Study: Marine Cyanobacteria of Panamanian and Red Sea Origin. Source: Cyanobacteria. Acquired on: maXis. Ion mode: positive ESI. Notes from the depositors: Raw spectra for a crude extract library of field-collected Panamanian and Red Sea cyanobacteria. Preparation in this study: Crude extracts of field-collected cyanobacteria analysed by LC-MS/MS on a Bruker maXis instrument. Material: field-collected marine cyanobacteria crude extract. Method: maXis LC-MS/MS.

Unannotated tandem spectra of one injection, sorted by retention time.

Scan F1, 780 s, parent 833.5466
above 30% of base peak: 833.542,830.582,295.117,277.108,346.167 | 10-30%: 831.581,364.177,259.102,249.115,334.164,288.159,231.103,203.115,829.596

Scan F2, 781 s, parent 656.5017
above 30% of base peak: 225.077,549.337 | 10-30%: 437.215,467.337,151.075,432.232,179.071,197.080,544.362,377.196,265.074,207.066,546.371,468.336

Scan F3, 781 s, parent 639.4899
above 30% of base peak: 225.076,179.070 | 10-30%: 151.077,467.336,197.080,337.200,207.062 | below 10%: 355.210,226.078,161.058,152.079,135.044,211.062,637.472

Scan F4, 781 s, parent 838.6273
above 30% of base peak: 346.166,782.553,300.160,565.247,318.169 | 10-30%: 670.427,783.557,282.149,328.152,364.177,503.245,301.161,722.533,730.449

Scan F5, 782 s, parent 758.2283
above 30% of base peak: 756.534 | 10-30%: 122.096,320.150,696.516,758.221,302.138,472.263,755.613,697.546,584.391,274.145,299.059 | below 10%: 239.094,355.060

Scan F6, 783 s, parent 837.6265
above 30% of base peak: 346.163,782.551,300.159 | 10-30%: 364.172,318.171,328.152,503.244,835.553,277.107,282.147,670.425,273.150,730.439,833.544

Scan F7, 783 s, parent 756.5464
above 30% of base peak: 756.537,320.151 | 10-30%: 584.394,696.516,302.138,274.142 | below 10%: 122.097,317.169,697.520,644.410,472.263,256.133,321.150,299.063

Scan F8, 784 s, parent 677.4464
above 30% of base peak: 677.442 | 10-30%: 675.463,675.636,675.562,673.598,674.653 | below 10%: 352.318,661.541,590.466,615.490,239.119,275.117,339.176,659.645

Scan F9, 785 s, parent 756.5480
above 30% of base peak: 756.541 | 10-30%: 320.151,584.395,696.518 | below 10%: 644.415,472.267,321.153,274.145,292.156,256.135,697.523,302.140,317.173,585.398

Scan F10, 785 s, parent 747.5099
above 30% of base peak: 747.505,251.093,688.509,320.149,744.537,256.134,689.518,743.525,745.537 | 10-30%: 709.379,442.280,450.284,576.391,252.099

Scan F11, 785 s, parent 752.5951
above 30% of base peak: 320.151,696.520,584.393,644.413,302.140 | 10-30%: 256.134,274.145,472.268,697.526,246.148,748.536,321.152,292.156,749.531

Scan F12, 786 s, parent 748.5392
above 30% of base peak: 748.529,320.148,688.505,251.091 | 10-30%: 256.133,228.085,709.383,274.143,576.390,246.150,450.283,233.079,205.083,745.531

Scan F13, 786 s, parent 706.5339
above 30% of base peak: 706.526 | 10-30%: 704.506,448.337,146.117,703.490,392.275,436.267 | below 10%: 494.356,703.586,492.327,595.393,606.469,234.148,271.094

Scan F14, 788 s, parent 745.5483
above 30% of base peak: 743.524,742.531,742.716,709.370,743.575,667.519,687.485,743.655,320.144,272.191,689.504,688.505,396.279,743.723

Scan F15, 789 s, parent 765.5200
above 30% of base peak: 763.533,762.515,509.267,701.516,421.261,589.484 | 10-30%: 761.514,510.273,651.411,225.069,158.092,105.072,265.102,512.290

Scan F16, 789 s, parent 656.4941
above 30% of base peak: 225.075,207.065,549.331,601.439,434.247,544.362,654.690,467.322,546.375,432.232,433.236,133.062,179.071,370.237

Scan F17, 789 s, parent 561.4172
above 30% of base peak: 282.276,310.310,559.379 | 10-30%: 281.294,337.165,449.286,309.331 | below 10%: 338.170,327.331,225.040,291.141,299.303,307.280,543.917

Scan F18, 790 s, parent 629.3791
above 30% of base peak: 629.374 | 10-30%: 627.511,627.572,381.256,105.068,626.649,625.530,294.306 | below 10%: 432.372,627.708,627.332,627.424,458.778,123.117

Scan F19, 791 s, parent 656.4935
above 30% of base peak: 656.484,225.076,544.357,545.355 | 10-30%: 547.383,489.318,207.064,432.230,654.701,546.375,653.484,601.448,179.073,419.196

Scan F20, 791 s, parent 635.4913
above 30% of base peak: 635.485,633.428 | 10-30%: 633.607 | below 10%: 354.240,467.340,207.067,633.555,318.758,632.433,633.261,243.084,187.154,632.347,189.057

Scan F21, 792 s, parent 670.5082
above 30% of base peak: 670.502,558.376 | 10-30%: 446.252,447.255,559.386 | below 10%: 316.122,177.089,560.379,667.590,428.242,283.261,337.246,155.067,264.269

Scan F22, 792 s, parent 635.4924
above 30% of base peak: 635.491 | 10-30%: 633.426,353.233 | below 10%: 311.189,354.236,225.075,535.489,439.477,128.110,452.370,593.445,594.436,337.210,617.600

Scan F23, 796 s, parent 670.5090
above 30% of base peak: 670.504,558.380 | 10-30%: 446.251 | below 10%: 559.383,447.260,334.133,122.096,428.243,654.625,560.382,311.306,575.521,668.614,667.588

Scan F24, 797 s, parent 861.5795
above 30% of base peak: 861.571,311.116 | 10-30%: 217.102,333.095,293.109,575.428,858.605,265.108,351.103 | below 10%: 802.557,247.101,801.548,201.085,287.099

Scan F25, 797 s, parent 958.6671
above 30% of base peak: 958.661,349.128,956.648 | 10-30%: 303.121,899.657,898.630,901.599,332.182,423.205 | below 10%: 367.139,331.115,388.175,406.188,340.116

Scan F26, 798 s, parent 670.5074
above 30% of base peak: 670.503,558.379 | 10-30%: 446.254,559.380 | below 10%: 447.255,122.097,668.597,560.389,334.127,239.094,667.528,118.124,311.298,668.700

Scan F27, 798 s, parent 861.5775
above 30% of base peak: 861.577,858.608,351.109 | 10-30%: 311.115,859.620,801.551,293.104,265.112,247.098,305.097,689.428,804.571,407.169,309.093

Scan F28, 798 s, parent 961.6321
above 30% of base peak: 958.662,961.628,959.667,349.129 | 10-30%: 303.123,350.133,899.659,898.636,367.144,331.117,957.661,901.605,370.156,304.129

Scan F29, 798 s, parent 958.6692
above 30% of base peak: 958.660,349.132 | 10-30%: 956.648,901.598,406.184,898.644 | below 10%: 303.116,423.204,331.116,367.137,350.133,321.132,902.608,899.646

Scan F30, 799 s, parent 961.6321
above 30% of base peak: 961.624,958.662,959.665 | 10-30%: 349.127,367.140,331.117,406.188,899.644,303.125,898.641,901.600 | below 10%: 407.188,423.197,351.142
